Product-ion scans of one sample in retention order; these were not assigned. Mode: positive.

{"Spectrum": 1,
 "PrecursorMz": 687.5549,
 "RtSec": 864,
 "peak_mz": [214.1526, 263.1611, 269.8894, 379.1846, 638.9513, 684.5249, 684.5694, 685.5519, 685.6185, 687.5543],
 "i": [31, 62, 31, 29, 33, 38, 33, 92, 46, 1000]}

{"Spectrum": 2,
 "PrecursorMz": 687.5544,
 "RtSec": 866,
 "peak_mz": [263.1602, 264.1656, 318.9932, 488.7863, 559.5058, 633.4874, 684.5064, 685.4489, 685.5476, 687.5563],
 "i": [86, 40, 25, 25, 39, 65, 27, 33, 51, 1000]}

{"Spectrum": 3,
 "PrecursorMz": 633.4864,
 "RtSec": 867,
 "peak_mz": [97.0821, 159.0378, 226.9471, 227.9496, 267.1269, 430.9124, 565.4567, 631.4600, 631.5193, 633.4839],
 "i": [33, 33, 180, 36, 64, 52, 60, 127, 130, 1000]}

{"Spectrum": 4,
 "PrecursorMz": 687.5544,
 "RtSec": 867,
 "peak_mz": [226.9518, 263.1529, 324.2097, 633.4895, 634.4915, 684.5455, 685.4295, 685.4928, 685.5421, 687.5585],
 "i": [38, 54, 43, 57, 56, 62, 51, 60, 63, 1000]}

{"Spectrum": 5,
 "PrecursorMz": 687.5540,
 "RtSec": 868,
 "peak_mz": [226.9517, 263.1623, 354.8874, 395.8778, 447.3811, 684.5891, 684.8322, 685.4274, 685.5312, 687.5562],
 "i": [37, 49, 32, 30, 54, 31, 33, 37, 36, 1000]}

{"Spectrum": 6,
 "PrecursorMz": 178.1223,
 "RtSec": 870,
 "peak_mz": [90.9671, 91.0570, 120.9118, 121.0782, 121.1576, 134.0699, 137.0725, 155.9277, 178.1259],
 "i": [100, 138, 80, 38, 45, 107, 97, 83, 1000]}

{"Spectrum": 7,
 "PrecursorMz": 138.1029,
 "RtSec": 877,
 "peak_mz": [98.0711, 110.0707, 138.1044],
 "i": [66, 66, 1000]}

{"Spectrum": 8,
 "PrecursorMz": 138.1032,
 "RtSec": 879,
 "peak_mz": [96.0801, 115.9668, 116.9777, 138.1033],
 "i": [76, 73, 124, 1000]}

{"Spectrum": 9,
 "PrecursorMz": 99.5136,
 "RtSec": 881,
 "peak_mz": [78.0054, 79.0005, 88.0057, 88.0696, 89.0040, 96.9025, 97.0108, 97.1051, 97.8749, 98.0088],
 "i": [52, 33, 559, 42, 133, 35, 1000, 59, 38, 265]}

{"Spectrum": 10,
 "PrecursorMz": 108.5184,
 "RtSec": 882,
 "peak_mz": [87.0039, 89.0066, 94.9628, 96.0097, 97.0189, 98.0146, 104.8960, 106.0126, 106.8998],
 "i": [214, 139, 97, 244, 202, 1000, 46, 67, 177]}

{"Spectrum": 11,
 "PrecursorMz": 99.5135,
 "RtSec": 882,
 "peak_mz": [79.0018, 87.0066, 88.0053, 89.0003, 96.0110, 97.0110, 98.0075],
 "i": [64, 46, 227, 39, 63, 1000, 93]}

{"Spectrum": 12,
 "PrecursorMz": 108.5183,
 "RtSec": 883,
 "peak_mz": [78.0006, 86.0312, 87.0058, 92.9478, 96.0087, 97.0093, 98.0156, 100.0105, 105.0143, 106.0139],
 "i": [81, 111, 541, 64, 242, 175, 1000, 64, 83, 109]}

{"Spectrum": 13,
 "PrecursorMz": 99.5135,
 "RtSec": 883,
 "peak_mz": [79.0013, 87.0077, 88.0063, 89.0044, 90.9490, 91.0097, 96.0087, 97.0112, 98.0089],
 "i": [90, 193, 450, 107, 51, 34, 33, 1000, 196]}

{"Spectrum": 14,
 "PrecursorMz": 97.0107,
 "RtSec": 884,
 "peak_mz": [77.0052, 85.0065, 86.0053, 87.0062, 88.0036, 95.0134],
 "i": [868, 717, 622, 1000, 566, 661]}

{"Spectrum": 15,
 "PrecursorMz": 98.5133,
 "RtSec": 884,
 "peak_mz": [79.0028, 87.0059, 90.0100, 95.0116, 95.0369, 96.0099, 96.0710, 97.0117],
 "i": [50, 1000, 36, 200, 46, 959, 41, 477]}

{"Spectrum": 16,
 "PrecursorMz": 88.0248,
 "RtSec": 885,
 "peak_mz": [77.0039, 77.9999, 82.9973, 86.0085],
 "i": [240, 571, 296, 1000]}

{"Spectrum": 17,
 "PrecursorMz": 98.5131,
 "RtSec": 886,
 "peak_mz": [77.9992, 87.0054, 87.0645, 88.0059, 88.0253, 90.9481, 95.0126, 96.0100, 97.0106],
 "i": [81, 884, 34, 53, 36, 54, 83, 1000, 103]}

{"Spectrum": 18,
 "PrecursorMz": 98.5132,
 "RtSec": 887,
 "peak_mz": [78.0010, 86.0070, 87.0055, 95.0121, 96.0102, 97.0105],
 "i": [97, 51, 1000, 73, 805, 59]}

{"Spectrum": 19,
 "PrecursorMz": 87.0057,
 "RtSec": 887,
 "peak_mz": [76.9602, 76.9884, 77.0020, 78.0043, 87.0076],
 "i": [223, 179, 670, 304, 1000]}

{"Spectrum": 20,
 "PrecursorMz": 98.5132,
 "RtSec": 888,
 "peak_mz": [77.9998, 86.0078, 87.0060, 90.9492, 95.0123, 96.0103, 97.0105],
 "i": [98, 87, 1000, 111, 55, 704, 78]}

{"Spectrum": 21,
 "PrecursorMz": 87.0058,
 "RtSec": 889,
 "peak_mz": [84.0169, 87.0066],
 "i": [211, 1000]}

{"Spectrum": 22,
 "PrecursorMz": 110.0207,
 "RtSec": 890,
 "peak_mz": [78.0005, 86.0091, 87.0057, 95.0134, 96.0105, 98.0148, 99.0141, 99.9484, 105.0149, 110.0217],
 "i": [91, 59, 1000, 66, 628, 75, 302, 31, 57, 48]}

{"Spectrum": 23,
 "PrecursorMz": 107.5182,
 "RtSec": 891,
 "peak_mz": [86.0079, 87.0049, 93.0232, 94.0137, 95.0132, 95.0335, 96.0098, 96.9988, 99.0168, 104.0225],
 "i": [618, 370, 430, 176, 1000, 151, 194, 127, 212, 182]}

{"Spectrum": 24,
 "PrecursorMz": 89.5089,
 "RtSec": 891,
 "peak_mz": [78.0011, 86.0079, 87.0057],
 "i": [69, 65, 1000]}

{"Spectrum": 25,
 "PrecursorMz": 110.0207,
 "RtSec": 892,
 "peak_mz": [78.0010, 86.0082, 87.0058, 95.0130, 96.0105, 98.0158, 99.0143, 105.0161, 108.0180, 110.0207],
 "i": [108, 114, 1000, 54, 696, 113, 431, 75, 41, 42]}

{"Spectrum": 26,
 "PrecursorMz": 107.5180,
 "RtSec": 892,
 "peak_mz": [77.0033, 84.0189, 85.0083, 86.0078, 87.0051, 88.9539, 93.0206, 95.0118, 97.9467, 98.0158],
 "i": [432, 207, 155, 1000, 136, 310, 652, 662, 94, 235]}

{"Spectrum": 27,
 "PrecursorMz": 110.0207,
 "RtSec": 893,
 "peak_mz": [78.0011, 86.0085, 87.0058, 95.0129, 96.0105, 98.0153, 99.0143, 99.9487, 105.0154, 108.0211],
 "i": [106, 120, 1000, 49, 602, 106, 434, 35, 69, 38]}

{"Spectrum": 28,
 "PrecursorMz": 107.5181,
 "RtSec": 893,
 "peak_mz": [84.0153, 86.0076, 87.0061, 88.9528, 93.0145, 95.0136, 96.0108, 97.9529, 98.0128, 104.0352],
 "i": [107, 1000, 292, 71, 117, 555, 214, 85, 196, 117]}

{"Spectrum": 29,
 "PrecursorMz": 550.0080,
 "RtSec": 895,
 "peak_mz": [115.9604, 133.9700, 470.9883, 525.9989, 526.4969, 526.9931, 527.4941, 527.9937, 538.4965, 538.9971],
 "i": [123, 119, 83, 61, 56, 1000, 231, 43, 77, 46]}

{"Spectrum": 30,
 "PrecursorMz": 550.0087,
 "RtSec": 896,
 "peak_mz": [115.9608, 133.9711, 247.9229, 525.9926, 526.5004, 526.9915, 527.4934, 528.0037, 537.4930, 538.5025],
 "i": [126, 241, 43, 94, 61, 1000, 199, 49, 46, 115]}

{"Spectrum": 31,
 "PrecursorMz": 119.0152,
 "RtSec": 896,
 "peak_mz": [76.9350, 90.9499, 95.0015, 97.0174, 100.0755, 107.0178, 108.0155, 111.9684, 114.0207, 119.0116],
 "i": [292, 708, 248, 319, 248, 239, 1000, 380, 248, 796]}

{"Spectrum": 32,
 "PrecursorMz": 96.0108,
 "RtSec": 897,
 "peak_mz": [78.0005, 85.0110, 85.9947, 86.0098, 87.0051, 90.1222, 90.9495, 93.0581, 96.0121],
 "i": [100, 60, 49, 212, 1000, 50, 243, 44, 899]}

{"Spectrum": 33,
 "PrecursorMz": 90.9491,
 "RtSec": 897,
 "peak_mz": [78.0010, 87.0062, 90.9495],
 "i": [58, 1000, 205]}

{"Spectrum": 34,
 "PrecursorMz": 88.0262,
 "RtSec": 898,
 "peak_mz": [76.9353, 77.0035, 77.9993, 79.0019, 81.9384, 86.0091],
 "i": [169, 227, 331, 182, 136, 1000]}

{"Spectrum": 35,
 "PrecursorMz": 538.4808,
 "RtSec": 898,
 "peak_mz": [167.0118, 215.9690, 438.1700, 475.1088, 477.1263, 493.1061, 498.4848, 499.0079, 507.4984, 516.5005],
 "i": [174, 197, 174, 258, 225, 230, 835, 178, 1000, 235]}

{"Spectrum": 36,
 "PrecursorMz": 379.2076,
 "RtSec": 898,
 "peak_mz": [152.9970, 336.1696, 337.1509, 337.1768, 338.1888, 339.1761, 355.1915, 356.1952, 357.2035, 377.2696],
 "i": [80, 143, 73, 163, 96, 72, 1000, 100, 70, 72]}

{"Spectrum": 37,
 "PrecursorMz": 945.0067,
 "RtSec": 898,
 "peak_mz": [195.0234, 286.9319, 659.4009, 708.3337, 803.4360, 814.6848, 830.6000, 832.8829, 867.0801, 876.1725],
 "i": [689, 689, 933, 1000, 689, 733, 800, 822, 889, 911]}

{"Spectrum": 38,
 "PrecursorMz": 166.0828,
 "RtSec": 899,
 "peak_mz": [84.9625, 102.9712, 125.0852, 125.9816, 126.9735, 140.9519, 142.0232, 155.9784, 162.0080, 162.9921],
 "i": [1000, 139, 60, 70, 142, 97, 52, 66, 124, 54]}

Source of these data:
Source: Mus musculus
Instrument: maXis
Run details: material: feces; time: 6 months; treatment: high-fat diet; genotype: Iga knockout; method: reverse phase C18, ESI positive, maXis Impact HD; antibiotics: none; health: T1d, NASH driven HCC, no IgA; extract: ethanol-water (9:1); strain: C57Bl/6
Dataset: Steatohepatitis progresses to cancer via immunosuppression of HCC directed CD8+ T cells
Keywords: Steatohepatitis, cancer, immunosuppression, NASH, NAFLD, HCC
